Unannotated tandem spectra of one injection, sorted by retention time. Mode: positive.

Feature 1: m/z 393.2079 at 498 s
149.0224 : 0.09; 175.1488 : 0.12; 184.8868 : 0.07; 195.1192 : 0.08; 284.8020 : 0.03; 362.1785 : 0.06; 370.8547 : 0.06; 372.1943 : 0.07; 393.2112 : 1.00

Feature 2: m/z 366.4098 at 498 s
183.1138 : 0.04; 184.8888 : 0.05; 265.2515 : 0.03; 278.9011 : 0.03; 295.1429 : 0.03; 300.8832 : 0.07; 317.7246 : 0.06; 364.3923 : 0.06; 364.4342 : 0.05; 366.4076 : 1.00

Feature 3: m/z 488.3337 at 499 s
150.0898 : 0.66; 177.1657 : 0.53; 233.1116 : 0.51; 260.7876 : 0.51; 390.8488 : 0.61; 397.3723 : 0.60; 422.8017 : 0.70; 477.8431 : 0.52; 486.1090 : 0.63; 488.3365 : 1.00

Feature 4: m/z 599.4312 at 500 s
126.0782 : 0.06; 135.1199 : 0.08; 178.1108 : 0.07; 309.2939 : 0.07; 336.9474 : 0.08; 541.3079 : 0.06; 559.3015 : 0.08; 597.4308 : 0.20; 597.7594 : 0.08; 599.4366 : 1.00

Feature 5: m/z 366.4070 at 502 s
147.1128 : 0.01; 159.0203 : 0.05; 282.8676 : 0.03; 300.8852 : 0.03; 302.8796 : 0.04; 348.8387 : 0.05; 364.2807 : 0.03; 364.3942 : 0.07; 366.4072 : 1.00

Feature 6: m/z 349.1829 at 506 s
97.1065 : 0.11; 331.3142 : 0.06; 349.1839 : 1.00

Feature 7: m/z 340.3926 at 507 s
320.8747 : 0.06; 322.1929 : 0.07; 338.1227 : 0.04; 338.1996 : 0.05; 340.3946 : 1.00

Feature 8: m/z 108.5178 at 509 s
107.9685 : 0.72; 108.0602 : 1.00

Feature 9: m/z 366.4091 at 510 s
127.1091 : 0.04; 184.8961 : 0.04; 252.1875 : 0.03; 252.8711 : 0.03; 267.0687 : 0.03; 300.0413 : 0.04; 300.8765 : 0.03; 308.6962 : 0.02; 364.3928 : 0.03; 366.4095 : 1.00

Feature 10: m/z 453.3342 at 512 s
226.9471 : 0.20; 284.8112 : 0.13; 293.2428 : 0.13; 301.0622 : 0.17; 338.2413 : 0.13; 344.8126 : 0.15; 409.1599 : 0.14; 420.2679 : 0.14; 451.3364 : 1.00; 453.3342 : 0.66

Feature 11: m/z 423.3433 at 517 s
162.9017 : 0.07; 179.1130 : 0.07; 222.9081 : 0.20; 224.9039 : 0.08; 240.9182 : 0.09; 342.8457 : 0.07; 360.8520 : 0.29; 361.8695 : 0.09; 421.3731 : 0.08; 423.3404 : 1.00

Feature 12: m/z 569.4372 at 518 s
139.0794 : 0.06; 283.2816 : 0.06; 311.3106 : 0.10; 328.3410 : 0.05; 372.9220 : 0.05; 503.3635 : 0.06; 566.5739 : 0.10; 566.8685 : 0.05; 567.4260 : 0.10; 569.4391 : 1.00

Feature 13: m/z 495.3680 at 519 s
89.0605 : 0.29; 136.0747 : 0.37; 170.1554 : 0.37; 191.1755 : 0.32; 342.8482 : 0.33; 419.8582 : 0.27; 458.3228 : 0.36; 459.7962 : 0.29; 493.3008 : 0.32; 495.3639 : 1.00

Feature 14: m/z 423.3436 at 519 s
163.1081 : 0.10; 240.9171 : 0.23; 282.8184 : 0.10; 282.8753 : 0.11; 282.8993 : 0.10; 284.8261 : 0.11; 297.2595 : 0.14; 360.8495 : 0.10; 421.3336 : 0.18; 423.3438 : 1.00

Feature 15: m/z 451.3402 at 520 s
123.0843 : 0.13; 184.8939 : 0.12; 279.1317 : 0.06; 296.2451 : 0.08; 387.2365 : 0.07; 433.0029 : 0.07; 448.3594 : 0.13; 449.3004 : 0.14; 449.3649 : 0.17; 451.3394 : 1.00

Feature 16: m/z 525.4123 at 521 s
105.0576 : 0.06; 184.8924 : 0.06; 255.2601 : 0.06; 282.3003 : 0.08; 283.8302 : 0.14; 409.2856 : 0.09; 456.8417 : 0.05; 521.0264 : 0.06; 523.6207 : 0.06; 525.4163 : 1.00

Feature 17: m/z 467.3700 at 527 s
127.1108 : 0.02; 162.9061 : 0.01; 215.1657 : 0.02; 237.2179 : 0.02; 279.2348 : 0.01; 302.9645 : 0.01; 374.8115 : 0.01; 418.9406 : 0.01; 447.2699 : 0.02; 467.3713 : 1.00

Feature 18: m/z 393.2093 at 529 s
158.9544 : 0.06; 176.9733 : 0.09; 224.1070 : 0.10; 373.8412 : 0.10; 391.2162 : 0.08; 391.3498 : 0.08; 393.2119 : 1.00

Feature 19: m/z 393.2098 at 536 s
134.0236 : 0.04; 174.1148 : 0.01; 184.8848 : 0.04; 189.1552 : 0.03; 224.9058 : 0.04; 240.9182 : 0.04; 322.2524 : 0.05; 350.0950 : 0.03; 390.9521 : 0.04; 393.2121 : 1.00

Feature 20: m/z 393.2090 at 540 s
107.9682 : 0.06; 158.9614 : 0.05; 188.0942 : 0.07; 195.2163 : 0.01; 226.9501 : 0.10; 301.0974 : 0.04; 391.2095 : 0.03; 391.2336 : 0.03; 393.2098 : 1.00

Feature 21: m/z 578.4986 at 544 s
171.1398 : 1.00; 177.1198 : 0.06; 199.1677 : 0.25; 310.3225 : 0.10; 559.7596 : 0.06; 572.8348 : 0.07; 576.3757 : 0.09; 576.4894 : 0.09; 576.6220 : 0.08; 578.4949 : 0.57

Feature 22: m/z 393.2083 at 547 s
117.0918 : 0.09; 149.0226 : 0.08; 158.9656 : 0.08; 190.9025 : 0.10; 226.9473 : 0.11; 278.9179 : 0.04; 375.1714 : 0.06; 393.2092 : 1.00

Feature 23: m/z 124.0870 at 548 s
123.0917 : 0.13; 123.8929 : 0.03; 124.0353 : 0.04; 124.0869 : 1.00

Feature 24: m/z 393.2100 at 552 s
101.0620 : 0.08; 195.1228 : 0.06; 226.9476 : 0.08; 259.1468 : 0.06; 311.1464 : 0.03; 324.8697 : 0.10; 391.1579 : 0.07; 391.2227 : 0.06; 391.2608 : 0.06; 393.2098 : 1.00

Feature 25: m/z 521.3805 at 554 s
89.0599 : 0.84; 140.1131 : 0.68; 175.1349 : 0.79; 274.3280 : 0.97; 288.2138 : 0.92; 299.2006 : 0.94; 345.1777 : 1.00; 381.1692 : 0.74; 430.8051 : 0.76; 458.8009 : 0.75

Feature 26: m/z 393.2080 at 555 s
149.0200 : 0.03; 209.9288 : 0.06; 226.9509 : 0.13; 278.9086 : 0.04; 323.8225 : 0.05; 325.1848 : 0.04; 349.0289 : 0.03; 393.2098 : 1.00

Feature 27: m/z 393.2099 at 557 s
90.9765 : 0.07; 158.9621 : 0.12; 223.9731 : 0.02; 226.0808 : 0.03; 226.9507 : 0.07; 323.1682 : 0.04; 327.1766 : 0.03; 390.9698 : 0.03; 391.2141 : 0.04; 393.2115 : 1.00

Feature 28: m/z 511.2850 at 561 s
142.9395 : 1.00; 160.9587 : 0.12; 302.8652 : 0.10; 303.8326 : 0.12; 344.8662 : 0.11; 364.8189 : 0.09; 368.1618 : 0.10; 381.1760 : 0.10; 469.3894 : 0.10; 511.2811 : 0.35

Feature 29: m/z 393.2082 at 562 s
131.0533 : 0.06; 158.9703 : 0.06; 226.9529 : 0.18; 262.8682 : 0.05; 313.0780 : 0.07; 375.2419 : 0.05; 393.2081 : 1.00

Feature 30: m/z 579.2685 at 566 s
142.9372 : 0.09; 160.9461 : 0.04; 164.9201 : 1.00; 210.9260 : 0.31; 362.8137 : 0.03; 458.8103 : 0.03; 511.2806 : 0.08; 566.3607 : 0.04; 577.4728 : 0.06; 579.2692 : 0.12

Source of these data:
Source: Homo sapiens
MS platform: maXis
Extract: ethanol-water 1:1
Method: C18 reverse phase, ESI positive, maXis
Material: facial skin swab
Clinical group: healthy
Data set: Shiseido skin samples
Keywords: skin, beauty products
MassIVE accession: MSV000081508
